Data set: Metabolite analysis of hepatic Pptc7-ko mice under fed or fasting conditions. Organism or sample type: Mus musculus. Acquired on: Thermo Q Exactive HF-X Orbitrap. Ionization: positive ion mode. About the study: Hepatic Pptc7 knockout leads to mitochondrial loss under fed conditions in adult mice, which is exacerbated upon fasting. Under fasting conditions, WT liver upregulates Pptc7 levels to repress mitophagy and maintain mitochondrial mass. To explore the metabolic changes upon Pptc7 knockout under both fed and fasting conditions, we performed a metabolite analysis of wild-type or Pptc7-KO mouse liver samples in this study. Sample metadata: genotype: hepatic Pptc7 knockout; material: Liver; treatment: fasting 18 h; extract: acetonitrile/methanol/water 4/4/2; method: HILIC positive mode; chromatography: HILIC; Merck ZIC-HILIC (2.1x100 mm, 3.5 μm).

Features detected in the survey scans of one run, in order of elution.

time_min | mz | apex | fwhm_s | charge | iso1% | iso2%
7.64 | 291.0301 | 5.2e5 | 10 | 1 | 21 | 15
7.64 | 325.9781 | 3.2e5 | 10 | - | - | -
7.64 | 241.0495 | 3.1e5 | 34 | - | - | -
7.64 | 370.0043 | 2.7e5 | 7 | - | - | -
7.65 | 313.0245 | 8.9e5 | 10 | - | - | -
7.65 | 155.1179 | 5.1e5 | 5 | - | - | -
7.65 | 115.1233 | 3.9e5 | 18 | - | - | -
7.65 | 284.0038 | 3.1e5 | 9 | - | - | -
7.68 | 190.0450 | 2.2e6 | 8 | 1 | 8 | -
7.68 | 351.0337 | 9.9e5 | 7 | 1 | 10 | -
7.68 | 285.0015 | 5.8e5 | 10 | - | - | -
7.68 | 335.0562 | 4.8e5 | 6 | 1 | 22 | -
7.68 | 225.0047 | 3.6e5 | 9 | - | - | -
7.68 | 701.5589 | 2.5e5 | 10 | - | - | -
7.69 | 164.9925 | 1.7e6 | 8 | 1 | 5 | 8
7.69 | 275.0477 | 1.7e6 | 6 | 1 | 10 | -
7.69 | 143.1179 | 6.4e5 | 10 | - | - | -
7.69 | 310.0571 | 5.8e5 | 6 | - | - | -
7.69 | 357.0507 | 5.3e5 | 7 | - | - | -
7.70 | 231.0216 | 2.6e6 | 10 | 1 | 5 | -
7.70 | 266.0311 | 2.4e6 | 9 | 1 | 9 | -
7.70 | 250.0536 | 1.2e6 | 9 | 1 | 13 | 14
7.70 | 502.2931 | 7.1e5 | 4 | 1 | 23 | -
7.70 | 665.4603 | 6.1e5 | 63 | - | - | -
7.70 | 196.1445 | 5.8e5 | 5 | - | - | -
7.70 | 433.0369 | 5.3e5 | 7 | - | - | -
7.70 | 236.1757 | 5.0e5 | 9 | - | - | -
7.70 | 246.9956 | 4.3e5 | 9 | - | - | -
7.70 | 233.9961 | 4.3e5 | 9 | - | - | -
7.70 | 179.0353 | 4.2e5 | 10 | - | - | -
7.70 | 477.0631 | 3.4e5 | 5 | - | - | -
7.70 | 395.0600 | 3.2e5 | 5 | - | - | -
7.70 | 209.0271 | 2.7e5 | 9 | - | - | -
7.71 | 472.3422 | 8.3e5 | 3 | 1 | 37 | -
7.71 | 112.0873 | 8.2e5 | 14 | - | - | -
7.72 | 820.5984 | 3.0e5 | 4 | 1 | 55 | -
7.73 | 454.3893 | 1.9e6 | 3 | 1 | 32 | -
7.73 | 111.0920 | 1.6e6 | 7 | - | - | -
7.73 | 470.3244 | 6.1e5 | 3 | - | - | -
7.74 | 474.3567 | 3.2e5 | 4 | - | - | -
7.74 | 426.9872 | 3.0e5 | 5 | - | - | -
7.75 | 134.1176 | 2.7e6 | 12 | - | - | -
7.75 | 452.3734 | 2.3e6 | 3 | 1 | 28 | -
7.75 | 112.0509 | 1.7e6 | 4 | - | - | -
7.75 | 344.9844 | 9.9e5 | 4 | - | - | -
7.75 | 202.9692 | 8.6e5 | 21 | - | - | -
7.75 | 148.9934 | 8.1e5 | 32 | - | - | -
7.75 | 120.9664 | 7.0e5 | 21 | - | - | -
7.75 | 351.0014 | 5.5e5 | 6 | - | - | -
7.75 | 468.3089 | 5.3e5 | 3 | - | - | -
7.75 | 87.0922 | 3.8e5 | 4 | - | - | -
7.75 | 271.9728 | 3.7e5 | 10 | - | - | -
7.75 | 123.9409 | 3.4e5 | 32 | - | - | -
7.75 | 189.9699 | 3.3e5 | 6 | - | - | -
7.75 | 440.3732 | 3.1e5 | 4 | - | - | -
7.75 | 329.0076 | 2.8e5 | 4 | - | - | -
7.75 | 433.0046 | 2.6e5 | 7 | - | - | -
7.76 | 450.3584 | 1.5e6 | 3 | 1 | 35 | -
7.76 | 426.9291 | 6.9e5 | 3 | - | - | -
7.76 | 124.0243 | 3.5e5 | 34 | - | - | -
7.76 | 541.3476 | 2.7e5 | 3 | - | - | -
7.77 | 166.0723 | 2.6e6 | 8 | 1 | 8 | -
7.77 | 188.0542 | 2.2e6 | 10 | 1 | 8 | -
7.77 | 244.0928 | 1.6e6 | 5 | 1 | 9 | -
7.77 | 266.0747 | 1.6e6 | 5 | - | - | -
7.77 | 530.3428 | 1.2e6 | 3 | 1 | 33 | -
7.77 | 464.3136 | 1.1e6 | 3 | - | - | -
7.77 | 389.2659 | 1.0e6 | 3 | - | - | -
7.77 | 292.9918 | 6.9e5 | 9 | - | - | -
7.77 | 478.2933 | 6.6e5 | 3 | - | - | -
7.77 | 302.1457 | 6.4e5 | 6 | - | - | -
7.77 | 524.3258 | 5.9e5 | 2 | - | - | -
7.77 | 820.5240 | 4.9e5 | 17 | - | - | -
7.77 | 856.5811 | 2.7e5 | 22 | - | - | -
7.78 | 104.1074 | 2.5e6 | 19 | - | - | -
7.78 | 528.3274 | 6.9e5 | 3 | - | - | -
7.78 | 434.3121 | 6.0e5 | 26 | 1 | 29 | -
7.78 | 374.9952 | 5.8e5 | 5 | - | - | -
7.79 | 387.2504 | 1.8e6 | 3 | 1 | 24 | -
7.79 | 444.3086 | 9.7e5 | 3 | 1 | 22 | -
7.79 | 424.9089 | 9.2e5 | 3 | - | - | -
7.79 | 462.2975 | 9.0e5 | 3 | - | - | -
7.79 | 169.9858 | 4.2e5 | 8 | - | - | -
7.79 | 277.0144 | 3.7e5 | 5 | - | - | -
7.79 | 117.0549 | 3.6e5 | 3 | - | - | -
7.79 | 333.3343 | 3.1e5 | 12 | - | - | -
7.79 | 192.9444 | 2.5e5 | 27 | - | - | -
7.80 | 304.2997 | 1.4e6 | 79 | - | - | -
7.80 | 217.0059 | 1.0e6 | 7 | - | - | -
7.80 | 299.0089 | 8.3e5 | 8 | - | - | -
7.80 | 224.1253 | 6.3e5 | 8 | - | - | -
7.80 | 423.7693 | 5.9e5 | 2 | - | - | -
7.81 | 252.0154 | 1.2e6 | 7 | - | - | -
7.81 | 438.2978 | 1.1e6 | 3 | - | - | -
7.81 | 680.4800 | 7.8e5 | 61 | 1 | 50 | -
7.81 | 599.5486 | 6.4e5 | 4 | - | - | -
7.81 | 504.3264 | 6.3e5 | 3 | - | - | -
7.81 | 300.2777 | 5.6e5 | 3 | - | - | -
7.81 | 410.3262 | 4.9e5 | 3 | - | - | -
7.81 | 211.0123 | 4.6e5 | 31 | - | - | -
7.81 | 363.2503 | 4.5e5 | 3 | - | - | -
7.81 | 168.1495 | 4.3e5 | 26 | - | - | -
7.81 | 307.0249 | 3.9e5 | 5 | - | - | -
7.81 | 405.0055 | 3.6e5 | 6 | - | - | -
7.81 | 219.9805 | 2.8e5 | 7 | - | - | -
7.82 | 811.6681 | 2.3e6 | 3 | 1 | 44 | -
7.82 | 316.2481 | 1.9e6 | 7 | 1 | 21 | -
7.82 | 835.6656 | 1.6e6 | 3 | 1 | 55 | 22
7.82 | 323.0024 | 7.4e5 | 6 | - | - | -
7.82 | 799.6682 | 7.2e5 | 3 | - | - | -
7.82 | 416.2766 | 6.1e5 | 3 | - | - | -
7.82 | 801.6829 | 5.8e5 | 3 | 1 | 39 | -
7.82 | 548.2744 | 5.8e5 | 3 | - | - | -
7.82 | 833.6495 | 5.4e5 | 4 | 1 | 41 | -
7.82 | 341.2682 | 5.1e5 | 3 | - | - | -
7.82 | 436.2824 | 4.2e5 | 3 | - | - | -
7.82 | 361.2347 | 4.0e5 | 3 | - | - | -
7.82 | 397.8067 | 3.6e5 | 2 | - | - | -
7.82 | 195.0114 | 2.7e5 | 9 | - | - | -
7.83 | 176.0294 | 2.4e6 | 6 | - | - | -
7.83 | 384.3108 | 1.7e6 | 3 | 1 | 23 | -
7.83 | 502.2924 | 1.6e6 | 5 | 1 | 32 | -
7.83 | 418.2924 | 1.5e6 | 3 | 1 | 30 | -
7.83 | 247.0164 | 8.1e5 | 5 | - | - | -
7.83 | 329.0190 | 5.5e5 | 6 | - | - | -
7.83 | 809.6504 | 5.0e5 | 4 | 1 | 48 | -
7.83 | 256.1039 | 4.0e5 | 6 | - | - | -
7.83 | 305.3031 | 3.5e5 | 50 | - | - | -
7.83 | 706.5918 | 3.2e5 | 3 | - | - | -
7.83 | 524.2742 | 3.2e5 | 5 | - | - | -
7.83 | 807.6347 | 3.1e5 | 3 | - | - | -
7.84 | 473.2646 | 2.4e6 | 31 | 1 | 26 | -
7.84 | 787.6678 | 2.0e6 | 3 | 1 | 48 | 14
7.84 | 150.9768 | 1.5e6 | 6 | - | - | -
7.84 | 785.6525 | 1.5e6 | 3 | 1 | 42 | -
7.84 | 796.5245 | 9.6e5 | 22 | - | - | -
7.84 | 314.2320 | 8.0e5 | 5 | 1 | 16 | -
7.84 | 408.3088 | 5.0e5 | 2 | - | - | -
7.84 | 845.5279 | 2.9e5 | 7 | - | - | -
7.84 | 630.3347 | 2.5e5 | 5 | 1 | 61 | -
7.84 | 104.1074 | 3.0e6 | 4 | - | - | -
7.84 | 164.0562 | 2.3e6 | 6 | - | - | -
7.84 | 236.0379 | 8.0e5 | 8 | - | - | -
7.84 | 759.6310 | 4.7e5 | 5 | 1 | 72 | -
7.85 | 568.3397 | 3.3e6 | 7 | 1 | 30 | -
7.85 | 480.3084 | 2.6e6 | 3 | 1 | 22 | -
7.85 | 590.3216 | 7.7e5 | 7 | 1 | 34 | -
7.85 | 504.3062 | 7.4e5 | 3 | 1 | 29 | -
7.85 | 410.2664 | 4.6e5 | 3 | - | - | -
7.85 | 113.1076 | 3.3e5 | 20 | - | - | -
7.85 | 328.3210 | 2.8e5 | 2 | - | - | -
7.85 | 335.2190 | 2.7e5 | 3 | - | - | -
7.85 | 757.6207 | 2.5e5 | 2 | - | - | -
7.85 | 468.3683 | 2.4e5 | 7 | - | - | -
7.86 | 442.3526 | 1.7e6 | 6 | 1 | 29 | -
7.86 | 566.3215 | 1.3e6 | 9 | 1 | 31 | -
7.86 | 476.2956 | 3.6e5 | 3 | - | - | -
7.86 | 729.5902 | 3.5e5 | 3 | - | - | -
7.86 | 194.1652 | 3.3e5 | 11 | - | - | -
7.86 | 199.1804 | 3.0e5 | 5 | - | - | -
7.87 | 390.2611 | 1.4e6 | 3 | 1 | 20 | -
7.87 | 356.2793 | 1.0e6 | 5 | 1 | 27 | -
7.87 | 172.1695 | 4.5e5 | 7 | - | - | -
7.87 | 753.5875 | 3.0e5 | 3 | - | - | -
7.87 | 444.3687 | 2.5e5 | 4 | - | - | -
7.88 | 478.2927 | 1.8e6 | 4 | 1 | 26 | -
7.88 | 440.3371 | 1.4e6 | 5 | 1 | 24 | -
7.88 | 731.6059 | 1.4e6 | 4 | 1 | 46 | -
7.88 | 538.3869 | 3.9e5 | 5 | - | - | -
7.88 | 500.2753 | 3.8e5 | 4 | - | - | -
7.88 | 562.3268 | 3.5e5 | 8 | - | - | -
7.88 | 717.5896 | 3.0e5 | 2 | - | - | -
7.88 | 152.1069 | 2.7e5 | 7 | - | - | -
7.88 | 628.3564 | 2.5e5 | 6 | - | - | -
7.89 | 358.2949 | 2.7e6 | 3 | 1 | 23 | -
7.89 | 701.5592 | 9.3e5 | 4 | 1 | 40 | -
7.89 | 298.0456 | 2.6e5 | 5 | - | - | -
7.90 | 476.2749 | 1.3e6 | 4 | 1 | 25 | -
7.90 | 438.3210 | 8.3e5 | 4 | 1 | 34 | -
7.90 | 146.1175 | 7.2e5 | 4 | - | - | -
7.90 | 285.0180 | 3.3e5 | 5 | - | - | -
7.91 | 366.2623 | 3.2e6 | 4 | 1 | 22 | -
7.91 | 203.0150 | 1.6e6 | 5 | - | - | -
7.91 | 416.3369 | 1.3e6 | 3 | 1 | 28 | -
7.91 | 510.3555 | 1.1e6 | 5 | 1 | 26 | -
7.91 | 689.5589 | 7.0e5 | 3 | 1 | 40 | -
7.91 | 160.1332 | 2.9e5 | 4 | - | - | -
7.91 | 287.9924 | 2.6e5 | 5 | - | - | -
7.92 | 185.1648 | 2.3e6 | 5 | 1 | 9 | -
7.92 | 205.1546 | 1.9e6 | 4 | 1 | 10 | -
7.92 | 414.3213 | 1.6e6 | 4 | 1 | 26 | -
7.92 | 361.2733 | 1.3e6 | 3 | 1 | 29 | -
7.92 | 364.2455 | 1.1e6 | 2 | 1 | 17 | -
7.92 | 603.2977 | 7.3e5 | 3 | 1 | 25 | -
7.92 | 621.3039 | 5.1e5 | 4 | - | - | -
7.92 | 558.2957 | 4.6e5 | 4 | 1 | 23 | -
7.92 | 116.0709 | 4.6e5 | 7 | - | - | -
7.92 | 532.3375 | 4.2e5 | 4 | - | - | -
7.92 | 580.3606 | 3.7e5 | 3 | - | - | -
7.92 | 624.3252 | 3.7e5 | 4 | - | - | -
7.92 | 643.2849 | 3.1e5 | 3 | - | - | -
7.92 | 675.5431 | 3.0e5 | 3 | - | - | -
7.92 | 452.2768 | 2.5e5 | 3 | - | - | -
7.92 | 280.9540 | 2.5e5 | 7 | - | - | -
7.94 | 534.2955 | 2.0e6 | 4 | 1 | 29 | -
7.94 | 494.3241 | 1.6e6 | 4 | 1 | 26 | -
7.94 | 600.3265 | 1.1e6 | 4 | 1 | 32 | 20
7.94 | 594.3076 | 9.4e5 | 4 | 1 | 31 | -
7.94 | 578.3298 | 5.5e5 | 4 | 1 | 38 | -
7.94 | 516.3057 | 5.3e5 | 4 | - | - | -
7.94 | 79.9903 | 5.0e5 | 33 | - | - | -
7.94 | 616.2898 | 4.8e5 | 4 | - | - | -
7.94 | 481.4004 | 3.9e5 | 3 | - | - | -
7.94 | 288.1600 | 3.7e5 | 4 | - | - | -
7.94 | 208.0750 | 3.1e5 | 33 | - | - | -
7.94 | 278.9554 | 2.9e5 | 8 | - | - | -
7.94 | 339.0174 | 2.9e5 | 10 | - | - | -
7.94 | 297.9908 | 2.8e5 | 11 | - | - | -
7.94 | 482.4045 | 2.5e5 | 12 | - | - | -
7.95 | 284.9722 | 7.8e5 | 9 | - | - | -
7.95 | 351.0013 | 6.3e5 | 9 | - | - | -
7.95 | 398.2415 | 4.4e5 | 10 | - | - | -
7.95 | 426.9874 | 3.8e5 | 6 | - | - | -
7.95 | 228.0218 | 3.6e5 | 10 | - | - | -
7.95 | 241.2035 | 3.5e5 | 4 | 2 | 44 | -
7.95 | 191.0403 | 2.8e5 | 11 | - | - | -
7.95 | 363.9548 | 2.6e5 | 7 | - | - | -
7.96 | 107.9672 | 1.0e6 | 9 | - | - | -
7.96 | 590.3215 | 9.5e5 | 4 | 1 | 32 | -
7.96 | 281.9518 | 4.7e5 | 9 | - | - | -
7.96 | 225.2073 | 4.4e5 | 27 | - | - | -
7.96 | 329.0068 | 4.2e5 | 6 | 1 | 25 | -
7.96 | 100.0874 | 3.8e5 | 11 | - | - | -
7.96 | 206.0274 | 3.6e5 | 9 | - | - | -
7.96 | 379.9940 | 2.9e5 | 8 | - | - | -
7.97 | 262.9815 | 2.4e6 | 9 | 1 | 8 | -
7.97 | 344.9843 | 1.3e6 | 7 | 1 | 10 | -
7.97 | 247.0038 | 1.2e6 | 8 | - | - | -
7.97 | 304.0078 | 6.2e5 | 9 | - | - | -
7.97 | 330.2636 | 4.7e5 | 4 | - | - | -
7.98 | 566.3218 | 1.8e6 | 3 | 1 | 25 | -
7.98 | 420.9702 | 3.2e5 | 6 | - | - | -
7.98 | 323.0400 | 3.1e5 | 11 | - | - | -
7.98 | 468.3085 | 2.6e5 | 4 | - | - | -
7.98 | 433.0044 | 2.6e5 | 9 | - | - | -
7.98 | 166.0546 | 2.6e5 | 6 | - | - | -
7.98 | 293.1065 | 2.5e5 | 4 | - | - | -
7.99 | 229.1910 | 1.3e6 | 6 | 1 | 12 | -
7.99 | 99.0921 | 1.3e6 | 6 | - | - | -
7.99 | 340.2481 | 6.4e5 | 3 | 1 | 17 | -
7.99 | 328.2479 | 4.5e5 | 3 | - | - | -
7.99 | 139.1230 | 4.4e5 | 38 | - | - | -
7.99 | 318.3001 | 4.2e5 | 53 | - | - | -
7.99 | 130.1591 | 3.7e5 | 48 | - | - | -
7.99 | 244.2634 | 3.1e5 | 54 | - | - | -
8.00 | 388.3057 | 2.0e6 | 4 | 1 | 25 | -
8.00 | 124.0871 | 1.3e6 | 4 | - | - | -
8.00 | 88.0875 | 6.2e5 | 4 | - | - | -
8.00 | 338.2306 | 6.1e5 | 2 | - | - | -
8.00 | 708.5117 | 5.7e5 | 4 | 1 | 43 | -
8.00 | 90.0919 | 5.2e5 | 12 | - | - | -
8.00 | 482.3606 | 4.8e5 | 4 | 1 | 29 | -
8.00 | 97.0764 | 3.4e5 | 23 | - | - | -
8.00 | 302.3052 | 2.8e5 | 46 | - | - | -
8.00 | 460.2693 | 2.7e5 | 3 | - | - | -
8.01 | 384.2743 | 2.7e6 | 4 | 1 | 24 | -
8.01 | 80.9484 | 2.0e6 | 8 | - | - | -
8.01 | 464.3371 | 1.4e6 | 3 | 1 | 23 | -
8.01 | 136.0618 | 1.3e6 | 27 | - | - | -
8.01 | 286.2011 | 7.9e5 | 4 | - | - | -
8.01 | 288.2895 | 5.4e5 | 53 | - | - | -
8.01 | 263.1753 | 5.3e5 | 4 | - | - | -
8.01 | 73.0767 | 3.1e5 | 6 | - | - | -
8.01 | 216.9811 | 3.0e5 | 5 | - | - | -
8.01 | 69.0454 | 2.8e5 | 10 | - | - | -
8.01 | 197.9605 | 2.6e5 | 5 | - | - | -
8.02 | 398.3263 | 2.8e6 | 10 | 1 | 26 | -
8.02 | 470.3842 | 2.0e6 | 3 | 1 | 29 | -
8.02 | 401.3454 | 1.3e6 | 10 | - | - | -
8.02 | 121.9746 | 8.0e5 | 10 | - | - | -
8.02 | 82.9455 | 6.9e5 | 6 | - | - | -
8.02 | 490.3525 | 5.1e5 | 2 | - | - | -
8.02 | 96.9222 | 5.0e5 | 10 | - | - | -
8.02 | 382.2585 | 4.5e5 | 3 | 1 | 22 | -
8.02 | 214.9425 | 4.3e5 | 8 | - | - | -
8.02 | 480.3450 | 2.8e5 | 4 | - | - | -
8.02 | 216.9397 | 2.6e5 | 8 | - | - | -
8.02 | 220.1365 | 2.6e5 | 2 | - | - | -
8.03 | 462.3211 | 8.9e5 | 3 | 1 | 29 | -
8.03 | 466.3528 | 8.8e5 | 4 | 1 | 31 | -
8.03 | 361.2751 | 8.0e5 | 5 | 1 | 23 | -
8.03 | 184.0732 | 7.6e5 | 5 | - | - | -
8.03 | 156.9839 | 5.7e5 | 7 | - | - | -
8.03 | 371.2984 | 5.7e5 | 10 | - | - | -
8.03 | 196.8650 | 3.7e5 | 8 | - | - | -
8.03 | 212.1181 | 3.6e5 | 20 | - | - | -
8.03 | 198.8621 | 3.5e5 | 8 | - | - | -
8.03 | 174.1488 | 3.3e5 | 7 | - | - | -
8.03 | 123.9716 | 3.1e5 | 10 | - | - | -
8.04 | 468.3685 | 1.8e6 | 4 | 1 | 33 | -
8.05 | 438.3212 | 2.2e6 | 3 | 1 | 26 | -
8.05 | 360.2742 | 1.9e6 | 8 | - | - | -
8.05 | 302.2324 | 1.3e6 | 3 | 1 | 17 | -
8.05 | 149.1073 | 7.9e5 | 8 | - | - | -
8.06 | 444.3695 | 2.1e6 | 3 | 1 | 29 | -
8.06 | 198.0105 | 1.4e6 | 7 | 1 | 7 | 33
8.06 | 312.2166 | 8.3e5 | 4 | 1 | 23 | -
8.06 | 300.2167 | 6.5e5 | 3 | 1 | 16 | -
8.06 | 440.3729 | 5.4e5 | 3 | - | - | -
8.06 | 711.0696 | 5.0e5 | 4 | - | - | -
8.06 | 715.0638 | 4.1e5 | 3 | - | - | -
8.06 | 552.4024 | 2.6e5 | 3 | - | - | -
8.07 | 713.0666 | 5.1e5 | 4 | - | - | -
8.07 | 137.0458 | 3.1e5 | 8 | - | - | -
8.07 | 144.0655 | 2.9e5 | 5 | - | - | -
8.08 | 436.3051 | 5.5e5 | 5 | 1 | 30 | -
8.08 | 566.3216 | 4.3e5 | 4 | 1 | 38 | -
8.08 | 147.0763 | 2.7e5 | 8 | - | - | -
8.10 | 74.0971 | 1.1e6 | 13 | - | - | -
8.10 | 111.0920 | 8.8e5 | 19 | - | - | -
8.10 | 538.3869 | 8.0e5 | 3 | 1 | 33 | -
8.10 | 415.2111 | 6.7e5 | 10 | 1 | 32 | -
8.10 | 583.3239 | 5.1e5 | 3 | - | - | -
8.10 | 430.3528 | 4.7e5 | 3 | - | - | -
8.11 | 212.0950 | 1.1e6 | 7 | - | - | -
8.11 | 144.1019 | 9.8e5 | 10 | - | - | -
8.11 | 152.0706 | 9.1e5 | 6 | 1 | 11 | -
8.11 | 118.0865 | 8.5e5 | 9 | - | - | -
8.11 | 602.3501 | 4.9e5 | 3 | - | - | -
8.11 | 224.1127 | 4.0e5 | 4 | - | - | -
8.11 | 428.3369 | 3.1e5 | 3 | - | - | -
8.12 | 358.2585 | 2.2e6 | 8 | 1 | 19 | -
8.12 | 708.5112 | 1.1e6 | 2 | 1 | 38 | -
8.12 | 305.1606 | 1.1e6 | 4 | - | - | -
8.12 | 274.2739 | 9.6e5 | 58 | - | - | -
8.12 | 574.3167 | 9.1e5 | 2 | 1 | 32 | -
8.12 | 82.9455 | 7.1e5 | 3 | - | - | -
8.12 | 202.1437 | 6.9e5 | 3 | - | - | -
8.12 | 439.3245 | 5.1e5 | 2 | - | - | -
8.12 | 400.3066 | 4.5e5 | 3 | - | - | -
8.12 | 356.2429 | 4.4e5 | 3 | - | - | -
8.12 | 562.3268 | 4.3e5 | 3 | - | - | -
8.12 | 229.1434 | 2.9e5 | 3 | - | - | -
8.12 | 189.1233 | 2.5e5 | 6 | - | - | -
8.13 | 310.1998 | 9.0e5 | 4 | - | - | -
8.13 | 532.3372 | 8.0e5 | 3 | 1 | 32 | -
8.13 | 398.2899 | 7.9e5 | 3 | 1 | 25 | -
8.13 | 211.0122 | 6.7e5 | 3 | - | - | -
8.13 | 618.3074 | 6.2e5 | 3 | - | - | -
8.13 | 474.2681 | 4.5e5 | 21 | - | - | -
8.13 | 527.3124 | 4.4e5 | 2 | - | - | -
8.13 | 570.2624 | 4.1e5 | 3 | - | - | -
8.13 | 279.6469 | 3.9e5 | 3 | - | - | -
8.13 | 460.2693 | 3.4e5 | 4 | - | - | -
8.13 | 229.1546 | 3.2e5 | 30 | - | - | -
8.13 | 484.3634 | 3.0e5 | 2 | - | - | -
8.13 | 458.3475 | 2.5e5 | 5 | - | - | -
8.14 | 558.2950 | 1.5e6 | 2 | - | - | -
8.14 | 402.3212 | 5.5e5 | 3 | - | - | -
8.14 | 624.3255 | 5.2e5 | 3 | - | - | -
8.14 | 242.0997 | 4.8e5 | 8 | - | - | -
8.14 | 508.3416 | 4.4e5 | 3 | - | - | -
8.14 | 578.3300 | 1.5e6 | 4 | 1 | 54 | 25
8.14 | 576.2806 | 1.4e6 | 4 | 1 | 25 | 33
8.14 | 515.3130 | 1.3e6 | 2 | 2 | 67 | -
8.14 | 991.6716 | 1.2e6 | 2 | 1 | 49 | -
8.14 | 288.1602 | 9.1e5 | 4 | 2 | 22 | -
8.14 | 507.3245 | 9.1e5 | 2 | 2 | 63 | -
8.14 | 554.3923 | 6.9e5 | 3 | - | - | -
8.14 | 478.3299 | 6.3e5 | 4 | 1 | 45 | 34
8.14 | 284.9723 | 6.2e5 | 62 | - | - | -
8.14 | 350.1862 | 5.4e5 | 3 | - | - | -
8.14 | 332.2428 | 4.8e5 | 5 | 1 | 35 | -
8.14 | 493.6426 | 4.4e5 | 4 | - | - | -
8.14 | 499.0597 | 4.2e5 | 3 | - | - | -
8.14 | 540.3056 | 3.2e5 | 3 | - | - | -
8.15 | 600.3264 | 2.7e6 | 3 | 1 | 31 | 13
8.15 | 594.3076 | 2.3e6 | 3 | 1 | 27 | -
8.15 | 516.3054 | 2.1e6 | 2 | 1 | 27 | -
8.15 | 603.2974 | 1.7e6 | 3 | 1 | 25 | -
8.15 | 685.4354 | 1.3e6 | 19 | 1 | 48 | -
8.15 | 616.2899 | 9.9e5 | 3 | - | - | -
8.15 | 410.2893 | 8.0e5 | 4 | - | - | -
8.15 | 408.2713 | 5.3e5 | 3 | - | - | -
8.15 | 207.1128 | 4.3e5 | 8 | - | - | -
8.15 | 621.3042 | 3.9e5 | 2 | - | - | -
8.15 | 682.3252 | 3.6e5 | 2 | - | - | -
8.15 | 288.2531 | 3.1e5 | 30 | - | - | -
8.15 | 701.4088 | 2.9e5 | 7 | 1 | 71 | -
8.17 | 482.3242 | 2.3e6 | 3 | 1 | 23 | -
8.17 | 286.2011 | 1.9e6 | 5 | 1 | 16 | -
8.17 | 473.2645 | 1.6e6 | 17 | - | - | -
8.17 | 504.3060 | 6.8e5 | 3 | - | - | -
8.17 | 583.3249 | 6.8e5 | 3 | - | - | -
8.17 | 98.0969 | 5.7e5 | 6 | - | - | -
8.17 | 510.3919 | 5.4e5 | 3 | - | - | -
8.17 | 304.0079 | 4.9e5 | 14 | - | - | -
8.17 | 508.3762 | 4.7e5 | 3 | - | - | -
8.17 | 398.2413 | 4.2e5 | 20 | - | - | -
8.17 | 329.0068 | 3.5e5 | 15 | - | - | -
